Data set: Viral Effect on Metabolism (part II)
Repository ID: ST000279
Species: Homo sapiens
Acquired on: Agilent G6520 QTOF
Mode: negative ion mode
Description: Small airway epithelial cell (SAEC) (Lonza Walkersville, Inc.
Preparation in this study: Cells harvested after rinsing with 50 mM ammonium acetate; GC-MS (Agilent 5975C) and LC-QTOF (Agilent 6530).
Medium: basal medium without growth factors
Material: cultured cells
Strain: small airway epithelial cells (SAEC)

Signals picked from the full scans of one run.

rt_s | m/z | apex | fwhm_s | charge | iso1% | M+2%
270 | 234.052 | 1.6e3 | 8 | - | - | -
270 | 352.091 | 1.5e3 | 51 | - | - | -
271 | 467.302 | 1.6e3 | 13 | - | - | -
271 | 449.286 | 1.5e3 | 24 | - | - | -
271 | 365.255 | 1.4e3 | 7 | - | - | -
272 | 297.243 | 2.2e3 | 26 | - | - | -
272 | 195.047 | 1.5e3 | 28 | - | - | -
272 | 207.014 | 1.5e3 | 10 | - | - | -
272 | 267.092 | 1.5e3 | 10 | - | - | -
272 | 377.187 | 1.4e3 | 28 | - | - | -
273 | 337.235 | 2.1e3 | 14 | - | - | -
273 | 388.134 | 1.6e3 | 118 | - | - | -
274 | 339.197 | 1.6e3 | 52 | - | - | -
274 | 295.177 | 1.5e3 | 14 | - | - | -
274 | 446.272 | 1.3e3 | 11 | - | - | -
275 | 178.985 | 1.3e3 | 60 | - | - | -
276 | 276.050 | 1.8e3 | 133 | - | - | -
276 | 459.312 | 1.5e3 | 5 | - | - | -
277 | 304.169 | 1.4e3 | 22 | - | - | -
277 | 441.118 | 1.2e3 | 16 | - | - | -
278 | 185.154 | 1.6e3 | 95 | - | - | -
278 | 277.058 | 1.4e3 | 19 | - | - | -
279 | 311.167 | 2.4e3 | 9 | - | - | -
279 | 337.232 | 2.3e3 | 28 | - | - | -
279 | 315.253 | 1.9e3 | 126 | - | - | -
279 | 365.263 | 1.7e3 | 6 | - | - | -
279 | 430.979 | 1.5e3 | 17 | - | - | -
280 | 134.975 | 1.3e3 | 9 | - | - | -
280 | 210.073 | 1.2e3 | 66 | - | - | -
281 | 446.267 | 1.2e3 | 25 | - | - | -
283 | 285.262 | 1.4e3 | 8 | - | - | -
284 | 285.260 | 1.7e3 | 63 | - | - | -
284 | 366.053 | 1.4e3 | 107 | - | - | -
284 | 582.367 | 1.2e3 | 16 | - | - | -
285 | 156.951 | 1.4e3 | 46 | - | - | -
285 | 418.247 | 1.2e3 | 37 | - | - | -
286 | 339.191 | 1.4e3 | 20 | - | - | -
286 | 391.235 | 1.3e3 | 9 | - | - | -
287 | 473.281 | 1.4e3 | 117 | - | - | -
287 | 347.089 | 1.4e3 | 64 | - | - | -
288 | 377.186 | 1.3e3 | 9 | - | - | -
290 | 273.017 | 1.2e3 | 7 | - | - | -
291 | 117.000 | 1.5e3 | 163 | - | - | -
292 | 208.935 | 1.3e3 | 111 | - | - | -
292 | 459.306 | 1.3e3 | 16 | - | - | -
293 | 212.073 | 1.8e3 | 37 | - | - | -
293 | 265.025 | 1.2e3 | 8 | - | - | -
294 | 145.033 | 1.4e3 | 36 | - | - | -
294 | 297.153 | 1.4e3 | 38 | - | - | -
295 | 195.045 | 1.4e3 | 9 | - | - | -
295 | 480.971 | 1.2e3 | 32 | - | - | -
297 | 269.239 | 2.3e3 | 8 | - | - | -
297 | 174.958 | 2.3e3 | 67 | - | - | -
297 | 144.992 | 1.2e3 | 76 | - | - | -
298 | 361.189 | 1.5e3 | 36 | - | - | -
299 | 315.247 | 1.8e3 | 14 | - | - | -
299 | 365.253 | 1.5e3 | 24 | - | - | -
299 | 267.033 | 1.3e3 | 23 | - | - | -
299 | 459.299 | 1.3e3 | 10 | - | - | -
300 | 352.091 | 1.5e3 | 64 | - | - | -
301 | 418.250 | 1.5e3 | 31 | - | - | -
302 | 366.108 | 1.5e3 | 19 | - | - | -
302 | 423.098 | 1.4e3 | 99 | - | - | -
302 | 409.199 | 1.3e3 | 26 | - | - | -
302 | 419.240 | 1.2e3 | 8 | - | - | -
303 | 307.016 | 2.2e3 | 40 | - | - | -
303 | 312.988 | 1.7e3 | 112 | - | - | -
303 | 265.033 | 1.6e3 | 15 | - | - | -
303 | 145.035 | 1.2e3 | 7 | - | - | -
304 | 213.186 | 2.3e3 | 17 | - | - | -
304 | 397.134 | 2.1e3 | 11 | - | - | -
305 | 176.983 | 1.9e3 | 116 | - | - | -
305 | 449.284 | 1.4e3 | 9 | - | - | -
306 | 463.280 | 1.3e3 | 37 | - | - | -
307 | 301.076 | 1.2e3 | 31 | - | - | -
308 | 327.017 | 2.3e3 | 114 | - | - | -
308 | 474.271 | 1.2e3 | 13 | - | - | -
309 | 304.171 | 1.6e3 | 40 | - | - | -
309 | 275.219 | 1.4e3 | 228 | - | - | -
309 | 446.269 | 1.3e3 | 10 | - | - | -
310 | 295.176 | 1.6e3 | 14 | - | - | -
310 | 315.251 | 1.6e3 | 15 | - | - | -
310 | 377.186 | 1.6e3 | 12 | - | - | -
310 | 235.001 | 1.5e3 | 34 | - | - | -
310 | 272.086 | 1.4e3 | 121 | - | - | -
310 | 434.288 | 1.3e3 | 10 | - | - | -
310 | 391.087 | 1.3e3 | 53 | - | - | -
310 | 608.385 | 1.2e3 | 13 | - | - | -
313 | 372.112 | 1.5e3 | 36 | - | - | -
313 | 257.176 | 1.4e3 | 12 | - | - | -
313 | 112.986 | 1.3e3 | 54 | - | - | -
314 | 312.991 | 1.4e3 | 10 | - | - | -
314 | 480.972 | 1.3e3 | 36 | - | - | -
315 | 475.297 | 1.3e3 | 12 | - | - | -
315 | 457.107 | 1.2e3 | 39 | - | - | -
317 | 461.285 | 1.6e3 | 8 | - | - | -
317 | 369.101 | 1.5e3 | 19 | - | - | -
317 | 419.237 | 1.3e3 | 21 | - | - | -
317 | 404.232 | 1.2e3 | 41 | - | - | -
318 | 197.000 | 2.2e3 | 34 | - | - | -
318 | 391.236 | 1.4e3 | 22 | - | - | -
319 | 174.956 | 2.0e3 | 10 | - | - | -
319 | 275.053 | 1.3e3 | 16 | - | - | -
320 | 267.090 | 1.3e3 | 27 | - | - | -
321 | 297.242 | 1.2e3 | 41 | - | - | -
321 | 539.305 | 1.2e3 | 20 | - | - | -
322 | 352.040 | 1.4e3 | 6 | - | - | -
323 | 289.075 | 2.0e3 | 107 | - | - | -
323 | 353.134 | 1.2e3 | 9 | - | - | -
323 | 294.982 | 1.2e3 | 44 | - | - | -
324 | 250.038 | 1.5e3 | 35 | - | - | -
324 | 347.015 | 1.4e3 | 22 | - | - | -
324 | 441.116 | 1.3e3 | 21 | - | - | -
325 | 276.050 | 1.7e3 | 96 | - | - | -
325 | 316.064 | 1.4e3 | 68 | - | - | -
325 | 434.281 | 1.4e3 | 9 | - | - | -
325 | 388.138 | 1.3e3 | 6 | - | - | -
325 | 462.278 | 1.2e3 | 23 | - | - | -
326 | 344.995 | 1.6e3 | 7 | - | - | -
326 | 287.046 | 1.4e3 | 51 | - | - | -
326 | 781.472 | 1.3e3 | 353 | - | - | -
327 | 174.958 | 2.2e3 | 31 | - | - | -
327 | 295.175 | 1.5e3 | 10 | - | - | -
329 | 459.309 | 1.6e3 | 10 | - | - | -
329 | 119.977 | 1.4e3 | 24 | - | - | -
329 | 244.986 | 1.2e3 | 137 | - | - | -
330 | 277.053 | 1.7e3 | 74 | - | - | -
330 | 365.256 | 1.5e3 | 15 | - | - | -
330 | 195.045 | 1.5e3 | 7 | - | - | -
330 | 372.110 | 1.5e3 | 10 | - | - | -
331 | 185.154 | 2.4e3 | 18 | - | - | -
331 | 443.089 | 1.6e3 | 54 | - | - | -
331 | 390.249 | 1.2e3 | 56 | - | - | -
332 | 388.134 | 2.0e3 | 98 | - | - | -
333 | 369.105 | 1.7e3 | 21 | - | - | -
333 | 155.949 | 1.5e3 | 15 | - | - | -
333 | 295.180 | 1.4e3 | 22 | - | - | -
334 | 133.000 | 2.0e3 | 8 | - | - | -
334 | 250.033 | 1.3e3 | 12 | - | - | -
335 | 475.297 | 1.5e3 | 56 | - | - | -
335 | 459.304 | 1.2e3 | 9 | - | - | -
335 | 125.008 | 1.2e3 | 34 | - | - | -
336 | 196.996 | 2.4e3 | 75 | - | - | -
336 | 339.197 | 1.4e3 | 15 | - | - | -
336 | 419.241 | 1.3e3 | 14 | - | - | -
337 | 418.246 | 1.5e3 | 14 | - | - | -
337 | 449.281 | 1.5e3 | 40 | - | - | -
337 | 391.230 | 1.2e3 | 10 | - | - | -
338 | 313.180 | 1.5e3 | 6 | - | - | -
339 | 276.104 | 1.2e3 | 21 | - | - | -
340 | 192.903 | 1.5e3 | 116 | - | - | -
340 | 251.008 | 1.2e3 | 4 | - | - | -
341 | 337.234 | 2.2e3 | 58 | - | - | -
341 | 344.999 | 1.7e3 | 24 | - | - | -
341 | 269.044 | 1.5e3 | 81 | - | - | -
341 | 297.154 | 1.4e3 | 11 | - | - | -
341 | 608.378 | 1.3e3 | 31 | - | - | -
341 | 213.183 | 1.3e3 | 21 | - | - | -
341 | 304.169 | 1.3e3 | 11 | - | - | -
342 | 261.126 | 1.6e3 | 96 | - | - | -
342 | 443.084 | 1.5e3 | 15 | - | - | -
343 | 347.087 | 1.5e3 | 42 | - | - | -
343 | 489.293 | 1.2e3 | 28 | - | - | -
344 | 289.075 | 1.6e3 | 15 | - | - | -
344 | 361.191 | 1.5e3 | 47 | - | - | -
344 | 271.225 | 1.2e3 | 10 | - | - | -
345 | 347.009 | 1.2e3 | 10 | - | - | -
346 | 448.262 | 2.3e3 | 188 | - | - | -
346 | 254.023 | 1.9e3 | 175 | - | - | -
346 | 339.198 | 1.3e3 | 10 | - | - | -
347 | 287.044 | 1.5e3 | 15 | - | - | -
347 | 504.239 | 1.3e3 | 44 | - | - | -
347 | 289.121 | 1.3e3 | 5 | - | - | -
347 | 339.191 | 1.2e3 | 15 | - | - | -
347 | 273.020 | 1.2e3 | 7 | - | - | -
349 | 263.103 | 1.8e3 | 12 | - | - | -
349 | 608.381 | 1.6e3 | 156 | - | - | -
350 | 334.144 | 2.4e3 | 181 | - | - | -
350 | 121.028 | 2.2e3 | 24 | - | - | -
350 | 183.008 | 1.9e3 | 207 | - | - | -
350 | 178.047 | 1.5e3 | 142 | - | - | -
350 | 125.006 | 1.2e3 | 9 | - | - | -
351 | 285.260 | 1.5e3 | 12 | - | - | -
351 | 473.285 | 1.5e3 | 50 | - | - | -
351 | 352.856 | 1.3e3 | 50 | - | - | -
352 | 138.021 | 1.7e3 | 22 | - | - | -
352 | 388.815 | 1.5e3 | 141 | - | - | -
352 | 391.235 | 1.4e3 | 40 | - | - | -
352 | 250.037 | 1.3e3 | 14 | - | - | -
352 | 210.073 | 1.2e3 | 165 | - | - | -
353 | 195.046 | 1.7e3 | 36 | - | - | -
354 | 315.252 | 2.2e3 | 56 | - | - | -
354 | 158.127 | 1.9e3 | 18 | - | - | -
355 | 419.245 | 1.3e3 | 41 | - | - | -
355 | 347.015 | 1.3e3 | 16 | - | - | -
356 | 263.100 | 2.4e3 | 25 | - | - | -
356 | 254.076 | 1.7e3 | 118 | - | - | -
357 | 347.086 | 1.4e3 | 27 | - | - | -
358 | 461.293 | 1.6e3 | 9 | - | - | -
358 | 297.154 | 1.4e3 | 9 | - | - | -
358 | 391.089 | 1.4e3 | 11 | - | - | -
359 | 295.174 | 1.2e3 | 7 | - | - | -
360 | 210.918 | 1.6e3 | 158 | - | - | -
360 | 268.152 | 1.3e3 | 42 | - | - | -
361 | 212.072 | 1.6e3 | 93 | - | - | -
361 | 344.998 | 1.6e3 | 32 | - | - | -
361 | 208.936 | 1.4e3 | 51 | - | - | -
361 | 307.161 | 1.2e3 | 11 | - | - | -
362 | 307.016 | 2.0e3 | 59 | - | - | -
362 | 446.266 | 1.3e3 | 28 | - | - | -
362 | 239.097 | 1.2e3 | 9 | - | - | -
363 | 361.188 | 1.5e3 | 26 | - | - | -
363 | 388.818 | 1.4e3 | 5 | - | - | -
363 | 304.171 | 1.3e3 | 107 | - | - | -
363 | 423.100 | 1.2e3 | 25 | - | - | -
364 | 463.284 | 1.4e3 | 7 | - | - | -
364 | 434.283 | 1.3e3 | 16 | - | - | -
365 | 156.948 | 1.4e3 | 19 | - | - | -
365 | 250.032 | 1.3e3 | 7 | - | - | -
365 | 462.280 | 1.2e3 | 36 | - | - | -
366 | 207.013 | 1.5e3 | 33 | - | - | -
366 | 391.087 | 1.2e3 | 6 | - | - | -
367 | 234.050 | 1.7e3 | 45 | - | - | -
367 | 352.094 | 1.7e3 | 12 | - | - | -
367 | 369.103 | 1.6e3 | 69 | - | - | -
367 | 377.190 | 1.4e3 | 35 | - | - | -
367 | 185.154 | 1.3e3 | 29 | - | - | -
367 | 267.091 | 1.2e3 | 15 | - | - | -
368 | 145.033 | 1.4e3 | 123 | - | - | -
368 | 289.119 | 1.3e3 | 7 | - | - | -
369 | 277.054 | 1.3e3 | 7 | - | - | -
370 | 327.014 | 2.0e3 | 18 | - | - | -
370 | 263.104 | 1.9e3 | 6 | - | - | -
370 | 125.009 | 1.4e3 | 88 | - | - | -
370 | 126.905 | 1.3e3 | 14 | - | - | -
370 | 427.121 | 1.3e3 | 24 | - | - | -
371 | 339.197 | 1.4e3 | 23 | - | - | -
372 | 121.029 | 1.9e3 | 10 | - | - | -
372 | 287.047 | 1.5e3 | 39 | - | - | -
372 | 459.310 | 1.2e3 | 15 | - | - | -
374 | 312.988 | 1.7e3 | 52 | - | - | -
374 | 285.258 | 1.5e3 | 16 | - | - | -
374 | 297.153 | 1.4e3 | 126 | - | - | -
375 | 156.951 | 1.6e3 | 36 | - | - | -
375 | 279.232 | 1.2e3 | 150 | - | - | -
376 | 171.103 | 1.7e3 | 211 | - | - | -
377 | 365.256 | 1.8e3 | 19 | - | - | -
377 | 309.078 | 1.2e3 | 14 | - | - | -
378 | 334.145 | 2.2e3 | 77 | - | - | -
378 | 582.364 | 1.5e3 | 96 | - | - | -
379 | 165.024 | 1.9e3 | 83 | - | - | -
379 | 135.971 | 1.5e3 | 90 | - | - | -
379 | 265.032 | 1.4e3 | 8 | - | - | -
380 | 263.101 | 1.9e3 | 12 | - | - | -
380 | 195.052 | 1.6e3 | 12 | - | - | -
380 | 178.985 | 1.4e3 | 67 | - | - | -
380 | 446.272 | 1.3e3 | 11 | - | - | -
381 | 254.078 | 1.7e3 | 10 | - | - | -
381 | 391.087 | 1.4e3 | 15 | - | - | -
381 | 277.054 | 1.3e3 | 12 | - | - | -
381 | 257.238 | 1.2e3 | 33 | - | - | -
382 | 287.044 | 1.4e3 | 21 | - | - | -
382 | 366.109 | 1.3e3 | 17 | - | - | -
382 | 272.087 | 1.3e3 | 33 | - | - | -
383 | 210.919 | 1.5e3 | 18 | - | - | -
383 | 267.232 | 1.3e3 | 18 | - | - | -
383 | 275.054 | 1.3e3 | 10 | - | - | -
384 | 258.922 | 1.5e3 | 150 | - | - | -
386 | 390.246 | 1.2e3 | 26 | - | - | -
388 | 215.037 | 2.4e3 | 195 | - | - | -
388 | 301.072 | 2.3e3 | 26 | - | - | -
388 | 339.193 | 1.4e3 | 10 | - | - | -
389 | 352.088 | 1.7e3 | 32 | - | - | -
389 | 415.152 | 1.5e3 | 37 | - | - | -
390 | 391.237 | 1.5e3 | 8 | - | - | -
390 | 459.303 | 1.3e3 | 9 | - | - | -
392 | 210.916 | 1.6e3 | 19 | - | - | -
392 | 366.102 | 1.5e3 | 9 | - | - | -
393 | 137.027 | 2.2e3 | 16 | - | - | -
393 | 361.190 | 1.5e3 | 29 | - | - | -
393 | 462.282 | 1.2e3 | 8 | - | - | -
394 | 446.271 | 1.5e3 | 10 | - | - | -
394 | 273.019 | 1.2e3 | 48 | - | - | -
395 | 347.089 | 1.2e3 | 13 | - | - | -
396 | 286.048 | 2.4e3 | 80 | - | - | -
396 | 449.281 | 1.2e3 | 14 | - | - | -
397 | 195.043 | 1.7e3 | 16 | - | - | -
397 | 339.197 | 1.3e3 | 17 | - | - | -
398 | 341.024 | 1.3e3 | 16 | - | - | -
399 | 434.285 | 1.3e3 | 8 | - | - | -
399 | 134.973 | 1.2e3 | 33 | - | - | -
399 | 391.228 | 1.2e3 | 26 | - | - | -
401 | 307.019 | 2.1e3 | 37 | - | - | -
401 | 441.115 | 1.2e3 | 10 | - | - | -
402 | 234.049 | 1.8e3 | 46 | - | - | -
402 | 407.278 | 1.6e3 | 24 | - | - | -
402 | 367.060 | 1.2e3 | 8 | - | - | -
402 | 213.185 | 1.2e3 | 144 | - | - | -
402 | 446.264 | 1.2e3 | 10 | - | - | -
403 | 327.017 | 1.8e3 | 22 | - | - | -
403 | 347.012 | 1.4e3 | 90 | - | - | -
403 | 354.854 | 1.3e3 | 169 | - | - | -
403 | 261.128 | 1.3e3 | 8 | - | - | -
403 | 473.284 | 1.2e3 | 7 | - | - | -
406 | 250.043 | 1.2e3 | 13 | - | - | -
406 | 419.241 | 1.2e3 | 20 | - | - | -
406 | 295.184 | 1.2e3 | 10 | - | - | -
407 | 285.260 | 1.6e3 | 15 | - | - | -
407 | 345.002 | 1.4e3 | 20 | - | - | -
407 | 353.132 | 1.2e3 | 10 | - | - | -
408 | 273.018 | 1.2e3 | 22 | - | - | -
408 | 178.985 | 1.2e3 | 122 | - | - | -
409 | 265.028 | 1.7e3 | 42 | - | - | -
409 | 276.051 | 1.5e3 | 14 | - | - | -
409 | 210.919 | 1.4e3 | 13 | - | - | -
409 | 388.815 | 1.2e3 | 55 | - | - | -
410 | 352.090 | 1.6e3 | 46 | - | - | -
410 | 462.278 | 1.3e3 | 9 | - | - | -
411 | 263.104 | 2.0e3 | 44 | - | - | -
411 | 289.075 | 1.9e3 | 112 | - | - | -
411 | 407.274 | 1.6e3 | 20 | - | - | -
411 | 344.998 | 1.6e3 | 24 | - | - | -
411 | 434.277 | 1.2e3 | 7 | - | - | -
412 | 407.280 | 1.4e3 | 8 | - | - | -
412 | 449.275 | 1.2e3 | 13 | - | - | -
413 | 277.058 | 1.3e3 | 18 | - | - | -
413 | 156.955 | 1.2e3 | 10 | - | - | -
414 | 443.087 | 1.6e3 | 109 | - | - | -
414 | 473.288 | 1.2e3 | 16 | - | - | -
414 | 470.247 | 1.2e3 | 25 | - | - | -
415 | 196.997 | 2.0e3 | 45 | - | - | -
415 | 327.013 | 1.7e3 | 11 | - | - | -
415 | 276.049 | 1.5e3 | 29 | - | - | -
416 | 347.085 | 1.7e3 | 13 | - | - | -
418 | 391.087 | 1.3e3 | 77 | - | - | -
418 | 474.273 | 1.2e3 | 14 | - | - | -
418 | 251.005 | 1.2e3 | 10 | - | - | -
418 | 207.014 | 1.2e3 | 17 | - | - | -
419 | 287.043 | 1.5e3 | 17 | - | - | -
419 | 487.276 | 1.3e3 | 14 | - | - | -
420 | 269.247 | 2.3e3 | 24 | - | - | -
420 | 250.038 | 1.4e3 | 27 | - | - | -
420 | 289.118 | 1.4e3 | 33 | - | - | -
421 | 383.120 | 1.7e3 | 67 | - | - | -
421 | 269.044 | 1.5e3 | 93 | - | - | -
421 | 361.190 | 1.4e3 | 35 | - | - | -
421 | 441.119 | 1.3e3 | 10 | - | - | -
422 | 194.986 | 1.7e3 | 200 | - | - | -
422 | 369.102 | 1.4e3 | 30 | - | - | -
422 | 449.282 | 1.3e3 | 27 | - | - | -
423 | 248.051 | 2.3e3 | 37 | - | - | -
424 | 327.018 | 2.0e3 | 29 | - | - | -
424 | 377.189 | 1.6e3 | 53 | - | - | -
424 | 261.124 | 1.5e3 | 30 | - | - | -
425 | 447.269 | 1.6e3 | 8 | - | - | -
425 | 269.047 | 1.4e3 | 11 | - | - | -
426 | 459.306 | 1.5e3 | 44 | - | - | -
426 | 388.815 | 1.3e3 | 152 | - | - | -
426 | 273.018 | 1.3e3 | 8 | - | - | -
427 | 165.024 | 1.7e3 | 27 | - | - | -
427 | 339.196 | 1.4e3 | 22 | - | - | -
427 | 277.050 | 1.4e3 | 9 | - | - | -
427 | 276.052 | 1.3e3 | 6 | - | - | -
427 | 366.122 | 1.3e3 | 6 | - | - | -
427 | 267.230 | 1.3e3 | 69 | - | - | -
427 | 353.133 | 1.3e3 | 15 | - | - | -
428 | 178.047 | 1.4e3 | 88 | - | - | -
428 | 434.284 | 1.2e3 | 13 | - | - | -
429 | 365.252 | 1.5e3 | 7 | - | - | -
429 | 285.264 | 1.5e3 | 35 | - | - | -
430 | 275.221 | 1.6e3 | 30 | - | - | -
430 | 480.971 | 1.3e3 | 244 | - | - | -
431 | 418.249 | 1.5e3 | 98 | - | - | -
431 | 423.100 | 1.2e3 | 97 | - | - | -
432 | 307.015 | 2.0e3 | 18 | - | - | -
434 | 377.193 | 1.4e3 | 11 | - | - | -
434 | 185.154 | 1.3e3 | 61 | - | - | -
434 | 210.921 | 1.3e3 | 12 | - | - | -
435 | 195.049 | 1.5e3 | 15 | - | - | -
437 | 307.019 | 1.9e3 | 30 | - | - | -
437 | 582.366 | 1.5e3 | 90 | - | - | -
437 | 419.233 | 1.2e3 | 6 | - | - | -
438 | 295.181 | 1.3e3 | 5 | - | - | -
438 | 208.933 | 1.2e3 | 46 | - | - | -
439 | 137.030 | 1.3e3 | 53 | - | - | -
440 | 365.258 | 1.5e3 | 7 | - | - | -
441 | 391.237 | 1.5e3 | 15 | - | - | -
441 | 418.246 | 1.4e3 | 14 | - | - | -
441 | 287.046 | 1.4e3 | 21 | - | - | -
441 | 156.950 | 1.2e3 | 11 | - | - | -
442 | 263.104 | 1.9e3 | 6 | - | - | -
442 | 309.079 | 1.2e3 | 9 | - | - | -
444 | 269.245 | 2.1e3 | 16 | - | - | -
444 | 183.009 | 1.6e3 | 71 | - | - | -
445 | 263.101 | 2.2e3 | 45 | - | - | -
445 | 212.072 | 1.5e3 | 35 | - | - | -
445 | 316.065 | 1.2e3 | 42 | - | - | -
446 | 361.188 | 1.4e3 | 14 | - | - | -
448 | 277.052 | 1.4e3 | 8 | - | - | -
448 | 564.342 | 1.2e3 | 38 | - | - | -
